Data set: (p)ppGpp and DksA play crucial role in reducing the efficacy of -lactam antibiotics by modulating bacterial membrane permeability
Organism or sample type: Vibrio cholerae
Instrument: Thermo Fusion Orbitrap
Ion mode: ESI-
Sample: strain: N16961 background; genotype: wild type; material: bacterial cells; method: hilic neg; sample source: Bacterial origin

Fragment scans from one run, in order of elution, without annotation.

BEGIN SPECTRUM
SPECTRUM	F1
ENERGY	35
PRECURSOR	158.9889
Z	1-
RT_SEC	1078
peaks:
59.014 100
60.017 3
61.018 5
END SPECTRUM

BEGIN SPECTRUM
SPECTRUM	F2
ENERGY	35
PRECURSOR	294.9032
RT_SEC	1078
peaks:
59.013 100
88.870 11
113.864 11
197.218 11
240.285 13
273.178 11
END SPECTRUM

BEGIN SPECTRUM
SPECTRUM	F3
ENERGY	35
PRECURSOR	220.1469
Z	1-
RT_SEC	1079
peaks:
56.939 16
59.013 38
166.983 35
183.036 18
205.123 43
220.146 100
END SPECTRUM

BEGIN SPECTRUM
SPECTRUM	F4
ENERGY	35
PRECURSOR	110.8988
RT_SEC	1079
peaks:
59.013 77
95.951 81
101.098 100
END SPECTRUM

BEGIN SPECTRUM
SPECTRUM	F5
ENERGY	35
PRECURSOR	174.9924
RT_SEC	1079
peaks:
59.014 100
75.501 21
78.788 22
93.281 20
93.693 20
109.701 24
113.240 19
114.719 23
127.799 22
144.934 22
END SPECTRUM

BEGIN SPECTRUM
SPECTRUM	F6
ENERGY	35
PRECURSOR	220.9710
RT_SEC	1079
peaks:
59.013 100
68.950 43
97.887 34
104.025 38
148.972 46
166.983 44
205.124 41
END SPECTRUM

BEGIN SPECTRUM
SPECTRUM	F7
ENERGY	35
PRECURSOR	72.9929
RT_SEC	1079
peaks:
51.946 85
53.795 80
58.112 76
59.346 84
61.192 84
62.374 100
END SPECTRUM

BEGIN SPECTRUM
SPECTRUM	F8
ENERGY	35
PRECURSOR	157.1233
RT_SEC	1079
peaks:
59.014 100
END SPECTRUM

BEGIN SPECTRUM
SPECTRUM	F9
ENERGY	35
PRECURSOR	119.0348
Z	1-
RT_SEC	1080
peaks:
59.014 100
END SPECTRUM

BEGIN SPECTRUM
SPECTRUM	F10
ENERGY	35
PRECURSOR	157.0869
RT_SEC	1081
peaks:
59.014 100
END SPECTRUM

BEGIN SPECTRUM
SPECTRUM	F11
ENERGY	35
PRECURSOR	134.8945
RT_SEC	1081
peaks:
59.013 56
99.925 70
129.999 29
130.159 30
134.894 100
END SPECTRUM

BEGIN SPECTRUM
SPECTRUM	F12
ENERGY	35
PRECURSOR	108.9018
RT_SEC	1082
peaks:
52.924 92
55.549 91
66.639 90
72.129 99
86.508 87
91.680 89
101.828 100
END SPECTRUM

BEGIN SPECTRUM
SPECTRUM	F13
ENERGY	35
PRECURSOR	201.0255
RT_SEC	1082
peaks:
59.014 100
60.958 14
102.915 12
164.815 11
170.951 13
END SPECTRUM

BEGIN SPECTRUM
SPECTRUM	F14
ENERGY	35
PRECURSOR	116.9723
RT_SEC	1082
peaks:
59.013 100
73.029 37
95.902 24
99.925 32
END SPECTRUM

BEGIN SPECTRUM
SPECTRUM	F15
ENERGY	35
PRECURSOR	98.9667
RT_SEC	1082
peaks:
57.127 24
60.993 100
78.045 23
82.129 25
86.996 20
88.228 22
92.286 22
END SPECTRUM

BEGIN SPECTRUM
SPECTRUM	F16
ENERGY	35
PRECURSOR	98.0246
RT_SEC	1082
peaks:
50.054 87
74.005 69
94.059 80
98.024 100
END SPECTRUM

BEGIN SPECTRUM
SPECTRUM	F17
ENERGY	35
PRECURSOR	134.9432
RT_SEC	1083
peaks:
50.924 52
59.013 100
92.078 46
96.078 45
99.925 93
END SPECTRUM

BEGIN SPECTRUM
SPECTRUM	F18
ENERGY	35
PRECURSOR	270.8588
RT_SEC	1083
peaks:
69.418 100
69.477 93
73.896 95
121.973 86
149.615 99
165.326 82
269.231 95
END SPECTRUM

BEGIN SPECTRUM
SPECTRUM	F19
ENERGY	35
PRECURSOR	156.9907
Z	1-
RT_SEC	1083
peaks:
59.014 100
END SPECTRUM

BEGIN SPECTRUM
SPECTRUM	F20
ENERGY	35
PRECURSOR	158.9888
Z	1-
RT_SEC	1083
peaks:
59.014 100
60.017 3
61.018 3
END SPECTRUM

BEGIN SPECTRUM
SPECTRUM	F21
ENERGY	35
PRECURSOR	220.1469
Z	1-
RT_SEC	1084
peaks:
59.013 14
148.052 30
148.938 15
166.983 16
186.227 15
191.940 13
205.123 41
220.147 100
END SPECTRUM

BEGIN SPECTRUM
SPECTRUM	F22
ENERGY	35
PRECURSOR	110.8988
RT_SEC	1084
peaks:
51.321 87
54.413 82
73.469 100
77.816 90
87.932 90
END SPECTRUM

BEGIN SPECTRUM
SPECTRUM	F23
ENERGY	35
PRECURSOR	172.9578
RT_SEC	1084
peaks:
55.063 40
62.066 35
76.079 48
93.856 41
138.892 37
154.946 100
END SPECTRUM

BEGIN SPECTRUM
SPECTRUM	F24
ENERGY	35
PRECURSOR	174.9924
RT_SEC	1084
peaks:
51.937 19
51.959 21
56.991 22
59.014 100
END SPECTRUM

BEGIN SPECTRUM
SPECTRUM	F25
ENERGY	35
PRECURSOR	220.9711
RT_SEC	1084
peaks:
59.013 100
160.866 50
166.984 84
191.108 62
205.122 84
END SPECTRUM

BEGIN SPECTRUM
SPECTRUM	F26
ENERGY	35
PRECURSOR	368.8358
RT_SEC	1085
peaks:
93.890 60
119.994 56
143.156 58
149.975 65
150.001 100
150.019 63
177.979 57
357.721 63
END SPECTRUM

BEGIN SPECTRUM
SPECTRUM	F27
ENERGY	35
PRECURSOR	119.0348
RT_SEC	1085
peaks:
59.014 100
END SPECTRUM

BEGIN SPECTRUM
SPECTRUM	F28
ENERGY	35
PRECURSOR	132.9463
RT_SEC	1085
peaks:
50.264 18
51.408 19
55.400 19
55.442 18
59.014 100
59.619 18
63.449 20
63.627 19
81.172 18
93.459 17
END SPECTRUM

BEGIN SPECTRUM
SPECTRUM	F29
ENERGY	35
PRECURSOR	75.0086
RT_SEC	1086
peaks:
59.488 18
60.240 16
62.615 18
63.480 17
68.308 18
72.992 19
75.008 100
END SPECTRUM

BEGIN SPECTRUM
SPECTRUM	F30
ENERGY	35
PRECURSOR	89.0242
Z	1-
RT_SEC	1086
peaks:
56.911 55
58.964 47
59.013 72
89.024 100
END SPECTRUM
